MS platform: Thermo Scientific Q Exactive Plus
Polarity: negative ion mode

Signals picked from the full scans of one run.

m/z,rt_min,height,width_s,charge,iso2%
273.171,9.77,2.5e5,3,1,-
146.966,9.78,6.8e5,6,-,-
496.159,9.78,1.4e5,3,1,21
672.306,9.78,1.0e5,3,1,-
733.262,9.79,2.1e5,7,-,-
783.389,9.80,7.8e5,3,1,12
513.344,9.80,1.7e5,3,1,7
453.286,9.80,1.1e5,3,1,-
800.380,9.80,7.8e4,3,1,-
565.323,9.80,1.3e5,10,1,-
362.165,9.80,1.0e5,4,1,-
461.193,9.81,7.1e4,4,1,-
343.083,9.82,3.0e5,4,1,-
499.328,9.82,1.2e5,3,1,-
545.279,9.83,2.3e5,3,1,-
707.314,9.83,2.1e5,4,1,8
413.255,9.84,5.6e5,3,1,4
466.199,9.84,9.8e4,3,1,-
734.265,9.85,1.0e5,7,1,-
284.097,9.86,3.9e5,4,1,6
413.201,9.87,5.1e5,4,1,-
431.211,9.87,7.4e4,3,1,-
797.369,9.87,7.1e4,8,1,13
781.410,9.87,1.7e5,3,1,-
326.000,9.89,7.6e4,4,1,61
423.276,9.90,8.4e5,3,1,4
491.264,9.90,8.8e4,3,1,-
486.271,9.90,8.0e4,3,1,32
827.417,9.92,6.7e5,3,1,11
468.215,9.92,4.4e5,3,1,5
764.374,9.92,9.8e4,8,1,12
445.191,9.93,6.2e5,3,1,3
146.966,9.93,5.5e5,6,-,-
287.096,9.95,1.8e5,4,1,-
751.362,9.95,1.8e5,3,1,8
551.235,9.96,1.1e5,6,1,-
544.340,9.97,7.7e4,3,1,-
651.387,9.97,1.3e5,4,1,8
412.180,9.98,6.7e5,5,1,4
429.196,9.98,3.8e5,4,1,4
825.438,9.98,1.8e5,3,1,-
565.324,10.00,2.4e5,4,1,7
146.966,10.01,5.6e5,4,-,-
443.175,10.01,3.1e5,4,1,-
466.199,10.01,2.5e5,4,1,-
411.239,10.02,1.5e5,3,1,-
871.469,10.03,6.1e5,3,1,12
397.170,10.03,1.6e5,4,1,-
505.296,10.03,2.0e5,2,1,-
535.376,10.06,8.7e4,3,1,-
795.390,10.06,1.6e5,3,1,9
485.222,10.07,8.8e5,3,1,2
487.238,10.08,3.3e5,3,1,3
423.276,10.08,3.0e5,3,1,-
513.344,10.08,2.0e5,6,-,-
469.281,10.09,6.7e5,3,1,5
146.966,10.09,5.7e5,5,-,-
869.490,10.10,1.2e5,3,1,-
734.342,10.11,1.1e5,5,1,-
146.966,10.13,7.2e5,2,-,-
915.498,10.13,5.1e5,3,1,16
470.276,10.13,2.1e5,3,1,7
492.298,10.13,2.1e5,3,1,8
815.592,10.13,1.6e5,3,1,19
443.257,10.13,1.1e5,3,1,25
475.268,10.14,4.2e5,3,1,5
515.268,10.14,1.0e5,4,1,-
492.259,10.14,1.0e5,3,1,-
661.325,10.15,1.3e5,4,1,10
565.323,10.15,1.2e5,3,1,-
839.442,10.17,1.3e5,4,1,-
281.089,10.17,3.3e5,3,1,7
429.196,10.17,1.5e5,3,1,-
235.083,10.17,7.3e4,3,-,-
913.520,10.19,1.0e5,3,1,-
379.234,10.19,8.9e4,15,1,-
411.240,10.19,5.1e5,3,1,3
509.270,10.19,2.2e5,3,1,-
491.287,10.19,1.4e5,19,1,-
345.062,10.20,1.1e5,4,1,-
959.509,10.22,4.5e5,3,1,17
529.285,10.23,1.0e5,7,-,-
547.296,10.24,9.5e4,4,1,-
381.229,10.24,7.3e5,4,1,3
582.131,10.24,2.5e5,4,1,-
523.376,10.24,2.1e5,3,1,7
501.211,10.27,1.1e5,3,1,-
883.471,10.27,1.1e5,4,1,-
513.345,10.27,8.9e4,7,1,-
957.531,10.27,9.7e4,3,1,-
511.329,10.29,3.0e5,3,1,-
1003.537,10.30,3.7e5,3,1,17
467.266,10.30,2.2e5,5,1,-
421.260,10.32,2.8e5,3,1,-
163.040,10.32,7.5e4,5,-,-
146.966,10.32,5.8e5,6,-,-
450.298,10.33,1.1e5,4,1,-
207.919,10.34,8.1e4,94,-,-
927.500,10.36,1.0e5,3,1,-
1001.558,10.36,7.8e4,3,1,-
